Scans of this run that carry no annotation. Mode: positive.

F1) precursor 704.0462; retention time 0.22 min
644.0104, 999; 278.8959, 244; 334.9146, 236; 460.8813, 134; 492.8525, 131; 572.8365, 128; 388.9808, 118; 602.0259, 116; 508.7525, 108; 288.9197, 105; 272.9408, 103; 418.8783, 103; 430.8756, 100; 366.8776, 98; 604.7856, 98; 158.9695, 95; 661.7937, 95; 408.8422, 92

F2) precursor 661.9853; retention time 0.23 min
659.9883, 999; 216.9219, 504; 112.8954, 238; 232.9005, 220; 592.8535, 166; 460.9776, 159; 476.9332, 157; 208.8919, 140; 226.9476, 140; 96.9205, 138; 403.0074, 138; 294.8639, 128; 280.8889, 119; 203.0520, 117; 158.9627, 115; 478.9444, 105; 191.0381, 100; 224.8648, 100

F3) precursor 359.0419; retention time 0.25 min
359.0427, 999; 269.0460, 208; 301.0351, 71; 199.9895, 65; 255.0306, 51; 112.8946, 48; 287.0595, 48; 204.0220, 31; 257.0433, 29; 132.0024, 26; 160.0323, 26; 271.0596, 23; 226.0016, 18; 203.0755, 17; 313.0453, 16; 181.9785, 16; 189.0620, 15; 315.0656, 15

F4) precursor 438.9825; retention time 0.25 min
403.0074, 999; 381.0227, 222; 404.0119, 190; 256.8155, 144; 207.0162, 114; 254.8243, 110; 80.9463, 97; 206.8944, 97; 405.0121, 63; 112.8943, 61; 396.9815, 56; 191.0403, 47; 196.8640, 47; 138.9032, 44; 399.0026, 43; 200.8564, 42; 376.7469, 40; 224.8762, 39

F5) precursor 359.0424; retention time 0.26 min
359.0431, 999; 269.0472, 190; 301.0399, 82; 199.9869, 51; 315.0474, 38; 287.0567, 36; 255.0310, 27; 204.0214, 25; 270.0455, 16; 138.0519, 15; 132.0016, 13; 160.0309, 13; 243.0352, 13; 226.0098, 10; 258.0560, 10; 271.0501, 10; 233.0588, 9; 146.0143, 9

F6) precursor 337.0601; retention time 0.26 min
337.0609, 999; 279.0554, 122; 204.0214, 71; 203.0765, 47; 132.0034, 41; 138.0513, 34; 233.0458, 32; 203.0507, 20; 178.0049, 20; 247.0538, 19; 160.0318, 18; 178.0323, 18; 205.0323, 17; 293.0688, 14; 277.0231, 14; 175.0449, 11; 217.0566, 11; 221.0858, 11

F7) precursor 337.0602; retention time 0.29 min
337.0602, 999; 204.0220, 135; 203.0755, 58; 279.0553, 51; 233.0497, 30; 217.0527, 30; 132.0009, 28; 247.0643, 22; 205.0237, 20; 261.0426, 18; 175.0414, 17; 138.0527, 16; 277.0328, 12; 146.0173, 12; 293.0646, 12; 221.0500, 11; 178.0083, 11; 190.0091, 11

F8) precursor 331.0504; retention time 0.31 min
331.0512, 999; 287.0522, 208; 305.0642, 169; 225.0530, 86; 261.0723, 83; 243.0583, 71; 199.0731, 61; 269.0445, 50; 150.9749, 46; 150.0136, 40; 279.0724, 39; 190.0410, 38; 134.9994, 37; 252.0473, 37; 227.0437, 33; 183.0439, 32; 125.9841, 31; 181.0585, 31

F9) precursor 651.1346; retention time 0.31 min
315.0777, 999; 359.0425, 597; 651.1328, 209; 316.0830, 128; 360.0453, 70; 337.0588, 41; 269.0449, 37; 403.0087, 36

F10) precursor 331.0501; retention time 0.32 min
331.0501, 999; 287.0533, 129; 305.0611, 126; 269.0379, 120; 243.0668, 107; 203.0487, 74; 207.0446, 62; 80.9481, 61; 225.0476, 56; 132.0000, 54; 183.0399, 49; 271.0252, 49; 289.0241, 47; 147.0192, 46; 260.0652, 42; 184.0457, 40; 211.0657, 38; 245.0435, 37

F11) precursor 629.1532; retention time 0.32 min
337.0603, 999; 315.0805, 120; 338.0637, 114; 629.1487, 81

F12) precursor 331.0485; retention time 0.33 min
331.0521, 999; 305.0612, 140; 287.0499, 101; 225.0515, 97; 243.0645, 96; 261.0740, 52; 269.0421, 35; 306.0634, 31; 211.1021, 30; 290.0355, 28; 204.0239, 26; 213.0523, 26; 270.7473, 26; 150.9329, 26; 251.0263, 26; 200.0359, 24; 234.9667, 24; 164.0274, 23

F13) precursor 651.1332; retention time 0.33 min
315.0788, 999; 359.0439, 681; 651.1303, 337; 316.0858, 110; 360.0446, 95; 317.0867, 67; 381.0256, 51; 403.0090, 39; 203.0531, 34; 337.0622, 32; 269.0493, 31; 182.0391, 31

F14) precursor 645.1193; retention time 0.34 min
353.0318, 999; 645.1114, 197; 315.0768, 136; 354.0321, 125; 355.0360, 102; 359.0287, 55; 375.0104, 49; 371.0377, 45; 437.9704, 32; 421.9402, 31; 316.0745, 30

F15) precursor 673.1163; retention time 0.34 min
673.1143, 999; 315.0796, 995; 337.0592, 608; 381.0210, 216; 454.9617, 130; 331.0510, 112; 375.0097, 109; 382.0263, 99; 418.9660, 93; 460.9664, 91; 338.0635, 85; 396.9971, 75; 494.9691, 75; 316.0764, 66; 359.0360, 61; 317.0770, 58; 620.0785, 58; 269.0393, 57

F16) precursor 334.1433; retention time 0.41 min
203.0504, 999; 86.0946, 292; 305.0349, 292; 269.0473, 284; 199.0685, 268; 152.0346, 252; 138.0508, 171; 204.0170, 171; 138.0016, 162; 307.0842, 162; 152.9191, 154; 204.0470, 154; 279.0510, 154; 221.0503, 130

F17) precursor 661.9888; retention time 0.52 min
659.9847, 999; 622.0358, 108; 203.0521, 104; 412.9636, 99; 557.9133, 88; 472.6609, 86; 532.0723, 59; 485.0316, 56; 226.9451, 52; 540.0704, 47; 562.0319, 47; 659.8913, 47; 560.1072, 43; 602.9110, 43; 628.9662, 41; 315.0810, 38; 588.9282, 38; 627.0074, 38

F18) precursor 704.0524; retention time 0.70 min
644.0146, 999; 645.0079, 217; 646.0209, 106; 582.0171, 82; 643.9241, 82; 398.8692, 75; 663.7816, 70; 685.0402, 68; 189.0562, 56; 573.9324, 56; 601.0178, 45; 583.9540, 43; 602.0064, 42; 603.0448, 36; 607.6235, 36; 618.8091, 35; 663.9708, 35; 375.0133, 33

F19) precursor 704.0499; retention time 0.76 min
644.0149, 999; 645.0145, 147; 83.0202, 57; 189.0658, 50; 410.8156, 47; 602.0355, 47; 149.0118, 46; 103.9679, 37; 540.8771, 37; 647.0154, 37; 627.8705, 34; 701.1489, 33; 545.9288, 30

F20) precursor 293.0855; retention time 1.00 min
160.0594, 999; 132.0685, 243; 219.9917, 102; 212.9529, 95; 161.0736, 92; 196.9182, 90; 218.9752, 85; 232.9813, 82; 248.9835, 82; 158.0424, 74; 163.0238, 69

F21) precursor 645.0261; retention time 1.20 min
645.0204, 999; 280.9308, 349; 368.7932, 325; 350.8926, 277; 482.8067, 254; 486.8493, 238; 453.9810, 230; 525.7065, 230; 604.8209, 230; 549.8484, 198; 400.9333, 166; 643.1801, 166; 369.8384, 151; 360.7823, 135

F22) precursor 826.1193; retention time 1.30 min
622.0356, 999; 205.0947, 301; 623.0364, 228; 333.0312, 137; 674.2973, 125; 371.9865, 113; 762.9308, 113; 504.0125, 104; 208.9102, 97; 440.6920, 91; 135.0002, 88; 375.0975, 88; 469.1707, 85; 556.9846, 85; 642.7735, 76; 188.0682, 70; 535.8734, 64; 717.7516, 58

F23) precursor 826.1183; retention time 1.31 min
622.0259, 999; 623.0395, 218; 205.0950, 188; 188.0762, 143; 621.8155, 118; 738.2571, 118; 643.9986, 105; 644.0327, 105; 523.7543, 95; 352.9370, 90; 759.9490, 90; 190.0713, 88; 189.0762, 80; 624.0185, 80; 731.7706, 78; 393.9693, 70; 249.8932, 68; 482.9477, 68

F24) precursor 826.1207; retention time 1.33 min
622.0312, 999; 205.0956, 201; 623.0298, 136; 624.0255, 94; 539.9991, 77; 290.9523, 73; 449.0073, 65; 227.0728, 63; 208.0598, 61; 705.0307, 61; 402.8790, 59; 450.5267, 59; 644.0205, 59; 146.0578, 55; 188.0741, 55; 205.0630, 53; 249.0622, 53; 621.9618, 53

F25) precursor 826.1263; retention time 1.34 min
622.0262, 999; 205.0953, 280; 188.0673, 264; 189.0687, 107; 623.0361, 90; 249.0545, 82; 622.9834, 72; 261.9496, 62; 206.0984, 61; 444.9023, 58; 540.0173, 56; 190.0730, 54; 477.9821, 54; 210.1401, 53; 469.0940, 51; 653.7880, 51; 624.0276, 50; 205.0610, 48

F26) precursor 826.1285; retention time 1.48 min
622.0273, 999; 188.0693, 219; 644.0052, 161; 205.1012, 110; 143.0513, 102; 623.0336, 94; 622.2350, 87; 723.8214, 87; 150.9335, 84; 146.0530, 79; 250.0505, 79; 483.8183, 79; 624.0392, 79; 632.6963, 79; 657.0836, 76; 203.0488, 74; 188.0440, 71; 638.7219, 71

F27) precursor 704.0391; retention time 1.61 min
644.0120, 999; 645.0078, 164; 644.9547, 55; 590.5461, 43; 502.8419, 41; 403.9989, 40; 433.9757, 39; 486.8060, 37; 512.8733, 34; 504.8708, 31

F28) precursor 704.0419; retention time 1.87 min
644.0107, 999; 645.0047, 223; 618.9040, 56; 643.8741, 55; 80.9460, 52; 631.0793, 52; 646.0026, 43; 86.0983, 37; 350.8784, 37; 602.0209, 32; 620.7798, 31

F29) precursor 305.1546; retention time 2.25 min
305.1557, 999; 303.2282, 80; 245.8900, 66; 246.0062, 53; 84.9591, 45

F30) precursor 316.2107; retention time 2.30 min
316.2120, 999; 102.0894, 331; 123.1161, 217; 149.0611, 132; 275.8947, 87; 141.0684, 80; 314.1409, 80; 135.0013, 73; 117.9956, 71; 158.9323, 71; 157.0541, 61; 214.9158, 61; 257.0644, 52

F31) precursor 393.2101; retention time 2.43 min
393.2067, 999; 288.9632, 128; 336.9295, 76; 206.8943, 65; 274.9116, 62; 98.9734, 57; 257.0732, 54; 135.9519, 52; 199.0416, 52; 232.9481, 52; 370.8617, 52; 386.4002, 51; 298.9881, 47; 324.9904, 47; 327.2266, 47; 303.7126, 46; 248.9242, 44; 326.9727, 41

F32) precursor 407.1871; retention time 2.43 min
407.1888, 999; 166.0336, 121; 129.0779, 115; 86.0968, 100; 339.1375, 100; 224.0350, 94; 278.8473, 91; 246.0076, 77; 263.0524, 77; 290.9545, 74; 292.9034, 74; 236.9213, 71; 374.0682, 71; 306.8852, 68; 340.9110, 65

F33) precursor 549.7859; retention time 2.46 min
549.7894, 999; 110.0688, 279; 307.1196, 81; 296.1412, 68; 251.1292, 57; 228.0938, 55; 297.1565, 54; 166.0644, 49; 495.7658, 49; 112.0841, 45; 385.0046, 45; 159.0892, 44; 182.0836, 44; 254.1505, 44; 452.2155, 40; 325.1481, 38; 471.2960, 38; 224.1134, 35

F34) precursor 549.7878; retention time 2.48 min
549.7883, 999; 296.1481, 72; 110.0701, 68; 170.0758, 59; 324.1426, 58; 159.0897, 51; 170.0580, 51; 540.7896, 50; 306.1317, 42; 481.7639, 38; 85.0289, 33; 516.2842, 31; 271.1727, 30; 311.1663, 26; 464.7410, 26; 293.0216, 25; 541.3456, 25; 149.0587, 24

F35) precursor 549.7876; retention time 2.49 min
549.7847, 999; 296.1500, 84; 255.0602, 82; 314.9897, 74; 477.2593, 66; 466.1883, 58; 138.0678, 55; 159.0971, 49; 288.1092, 49; 306.1188, 49; 297.1499, 47; 324.1513, 47; 350.9550, 46; 272.0272, 44; 401.2860, 44; 293.0122, 41; 408.9794, 41; 378.7412, 39

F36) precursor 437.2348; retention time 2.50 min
437.2336, 999; 278.9831, 90; 235.1543, 86; 385.0446, 68; 270.8727, 64; 394.2363, 55; 138.0100, 53; 417.0229, 53; 222.8981, 51; 197.0560, 49; 280.8896, 44; 344.9872, 44; 430.1870, 44; 373.0310, 42; 236.1508, 40; 308.9828, 40; 412.9409, 40

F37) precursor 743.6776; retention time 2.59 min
743.6743, 999; 240.1289, 224; 681.3356, 205; 738.0030, 172; 498.2032, 153; 611.2471, 149; 648.9639, 147; 344.1776, 130; 578.8137, 112; 247.1235, 108; 497.2047, 108; 701.6639, 106; 214.1178, 97; 461.2449, 93; 505.2899, 91; 643.9944, 91; 737.6586, 91; 354.1945, 83

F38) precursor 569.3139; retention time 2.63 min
569.3123, 999; 401.6619, 59; 472.8627, 58; 352.9732, 51; 436.8230, 51; 224.1037, 49; 556.5110, 49; 329.8408, 43; 567.0419, 42; 491.7467, 40; 316.9056, 39; 284.0172, 38; 331.0481, 38; 289.0413, 36; 451.0414, 33; 355.9712, 30; 382.9117, 29; 567.1507, 29

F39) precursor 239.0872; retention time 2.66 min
239.0876, 999; 199.0341, 100; 163.9014, 92; 114.9998, 87; 179.0682, 84; 150.0933, 82; 212.1298, 82; 178.9840, 49

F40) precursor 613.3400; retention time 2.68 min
613.3453, 999; 80.9459, 123; 272.9560, 114; 483.9658, 111; 366.9107, 105; 384.0960, 100; 436.8307, 100; 325.1725, 97; 513.4186, 94; 310.8389, 91; 496.9033, 91; 179.8916, 88; 391.8350, 88; 304.9498, 85; 512.8028, 85; 552.9009, 85; 292.8770, 82; 326.1404, 82

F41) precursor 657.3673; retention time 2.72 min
657.3620, 999; 464.9211, 128; 572.8659, 93; 304.0831, 91; 346.1517, 91; 459.1306, 91; 654.3012, 91; 320.8971, 88; 540.8415, 85; 502.6934, 83; 528.1331, 83; 598.7075, 80; 598.8708, 80; 478.7333, 77; 172.8800, 75; 384.8440, 75; 597.2759, 75; 408.9092, 72

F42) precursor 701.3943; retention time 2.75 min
644.0147, 999; 645.0161, 242; 560.8998, 76; 528.2629, 73; 610.7972, 73; 512.9164, 71; 264.0830, 62; 514.1243, 62; 456.9653, 58; 84.8990, 54; 279.1137, 54; 418.8985, 54; 470.1114, 54; 458.1468, 53; 681.0359, 53; 563.9253, 51; 583.2208, 51; 410.0705, 49

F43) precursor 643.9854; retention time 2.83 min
638.1000, 999; 548.9494, 676; 547.4311, 568; 373.0488, 476; 579.9484, 476; 271.1057, 446; 576.7997, 430; 253.0928, 415; 300.9073, 399; 326.9977, 384; 493.0876, 384; 488.9036, 369; 512.8751, 353; 601.9791, 353; 266.1266, 307; 429.0352, 292; 522.8972, 292; 532.0590, 261

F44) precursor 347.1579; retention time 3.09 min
215.1147, 999; 347.1565, 545; 315.1257, 160; 214.9175, 93; 220.9312, 88; 297.0255, 86; 182.0543, 83; 341.0127, 83; 287.1353, 79; 288.9272, 76; 185.0955, 70; 256.9500, 70; 227.1264, 65; 249.1573, 63; 269.1348, 58; 231.0977, 56; 247.1329, 51; 301.1578, 51

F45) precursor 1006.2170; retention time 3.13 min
644.0055, 999; 645.0068, 229; 646.0267, 107; 790.5626, 86; 806.7735, 76; 643.8742, 74; 311.1949, 71; 328.8185, 71; 751.2268, 71; 788.6276, 71; 811.3977, 69; 899.8901, 69; 485.7292, 66; 905.0581, 66; 948.8090, 66; 779.1161, 61; 785.4628, 61; 458.5067, 58

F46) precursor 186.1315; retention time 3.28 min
163.1126, 999; 145.1049, 305; 127.0917, 182; 181.1227, 157; 186.1311, 153; 164.1116, 100; 144.9893, 96; 147.0784, 53; 75.0243, 47; 129.0714, 46; 164.9656, 45; 163.0007, 44; 161.1017, 36; 145.9378, 32; 183.0459, 30

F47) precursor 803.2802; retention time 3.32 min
262.8836, 999; 164.9196, 343; 533.0967, 167; 264.8840, 140; 245.1531, 121; 158.0737, 112; 207.1711, 112; 542.0606, 112; 711.0644, 112; 472.9135, 104; 382.8027, 102; 479.8189, 102; 540.9376, 96; 436.8571, 93; 583.2551, 93; 187.0867, 91; 344.8947, 91; 213.1644, 88

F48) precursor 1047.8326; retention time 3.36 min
274.0891, 999; 292.1089, 316; 204.0815, 281; 275.1039, 168; 138.0506, 153; 288.1146, 153; 186.0737, 144; 159.0925, 135; 315.0939, 133; 126.0550, 125; 256.0875, 125; 1030.0459, 122; 161.0897, 114; 997.3605, 112; 267.2946, 107; 1018.6098, 103; 293.1099, 99; 465.2377, 99

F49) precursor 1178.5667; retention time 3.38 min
274.0908, 999; 204.0864, 778; 292.1012, 733; 1178.5736, 317; 366.1356, 264; 1141.9272, 241; 126.0544, 198; 1142.1936, 177; 275.0933, 171; 201.0865, 159; 1138.4662, 144; 199.1829, 142; 256.0796, 124; 207.1097, 117; 1138.3318, 117; 215.0528, 115; 1146.3560, 113; 1142.4204, 111

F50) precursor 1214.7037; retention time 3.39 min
274.0888, 999; 204.0833, 386; 126.0475, 147; 292.1038, 143; 1098.5956, 108; 454.1444, 105; 1178.4333, 103; 197.0427, 100; 168.0621, 93; 603.2114, 90; 1153.4534, 89; 186.0766, 86; 657.2338, 86; 201.0835, 84; 1005.1797, 80; 1207.1754, 80; 1097.6086, 77; 1146.6736, 77

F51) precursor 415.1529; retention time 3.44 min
142.9371, 999; 269.0172, 104; 160.9482, 97; 131.0490, 89; 239.0754, 84; 413.0586, 84; 182.0353, 82; 381.3025, 82; 273.2119, 80; 357.2750, 80; 256.2095, 77; 223.1716, 72; 355.0658, 72; 352.2847, 60; 379.3391, 60; 161.1338, 55; 312.8165, 53; 278.8842, 51

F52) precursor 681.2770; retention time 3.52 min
299.1389, 999; 429.1647, 844; 152.0711, 138; 430.1657, 132; 300.1391, 123; 83.0188, 90; 457.9023, 90; 285.1239, 86; 118.0670, 68; 412.1532, 68; 221.0834, 66; 418.7752, 66; 214.9235, 64; 340.1220, 64; 448.8796, 64; 655.6792, 61; 370.1490, 59; 584.8877, 59

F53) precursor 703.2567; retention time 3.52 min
644.0064, 999; 645.0115, 118; 451.1437, 104; 606.8613, 90; 384.9919, 83; 231.0986, 81; 80.9462, 79; 505.2922, 79; 161.0876, 76; 622.7678, 76; 542.9354, 74; 572.9807, 72; 299.1368, 69; 564.7141, 69; 640.9116, 69; 482.1620, 65; 606.1727, 58; 289.0055, 55

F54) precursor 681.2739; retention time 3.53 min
429.1612, 999; 299.1399, 523; 430.1671, 329; 681.2744, 207; 300.1495, 151; 255.1060, 99; 143.0545, 91; 469.1892, 81; 365.1413, 74; 426.1586, 74; 506.2317, 74; 223.1535, 70; 255.1415, 70; 337.1452, 70; 627.1379, 70; 294.1041, 66; 286.1346, 64; 491.4261, 64

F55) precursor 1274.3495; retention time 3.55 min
1274.3389, 999; 1248.4646, 393; 1267.3646, 382; 575.3052, 300; 1226.6527, 300; 1272.1849, 279; 1223.5763, 273; 1253.4753, 268; 358.1747, 257; 1214.5784, 257; 1232.2170, 257; 588.8074, 240; 1137.7229, 240; 80.9468, 235; 230.1052, 235; 376.1322, 229; 1265.6094, 229; 1172.8032, 224

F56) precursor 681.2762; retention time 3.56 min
299.1415, 999; 429.1695, 581; 430.1631, 415; 301.1457, 272; 300.1440, 236; 681.2850, 143; 642.1805, 129; 190.0792, 116; 427.1408, 116; 590.8167, 116; 313.3167, 113; 283.1432, 110; 300.1181, 110; 624.0192, 110; 325.2278, 106; 508.3268, 106; 626.2108, 106; 225.0928, 103

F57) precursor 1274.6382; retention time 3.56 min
1274.6378, 999; 230.1145, 393; 358.1657, 336; 1266.6062, 312; 1241.6204, 297; 1244.0664, 258; 1141.2195, 235; 1247.0631, 224; 472.2422, 220; 1069.0800, 220; 1242.3794, 212; 1135.9049, 204; 1263.7860, 193; 1241.0933, 189; 93.8648, 185; 1159.0468, 185; 1183.5801, 181; 359.1761, 177

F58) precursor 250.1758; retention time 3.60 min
250.1759, 999; 83.0208, 81; 192.8453, 78; 214.0170, 64; 189.0868, 54; 205.8767, 49; 234.1415, 41

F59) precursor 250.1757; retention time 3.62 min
250.1756, 999; 166.9379, 112; 233.1139, 112; 83.0205, 94; 215.1773, 94

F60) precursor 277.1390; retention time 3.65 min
277.1404, 999; 141.1671, 65; 232.3724, 47

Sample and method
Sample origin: Homo sapiens
Instrument: maXis
Study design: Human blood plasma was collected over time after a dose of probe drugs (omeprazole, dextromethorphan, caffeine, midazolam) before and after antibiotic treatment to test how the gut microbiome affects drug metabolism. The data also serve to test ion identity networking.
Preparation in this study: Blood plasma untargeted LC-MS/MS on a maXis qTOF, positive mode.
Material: blood plasma
Method: LC-MS/MS positive mode maXis
Time: 240 min after dosing
Treatment: probe drugs (omeprazole, dextromethorphan, caffeine, midazolam)
Clinical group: after antibiotics
Title: INN - Drug Metabolism Blood
Keywords: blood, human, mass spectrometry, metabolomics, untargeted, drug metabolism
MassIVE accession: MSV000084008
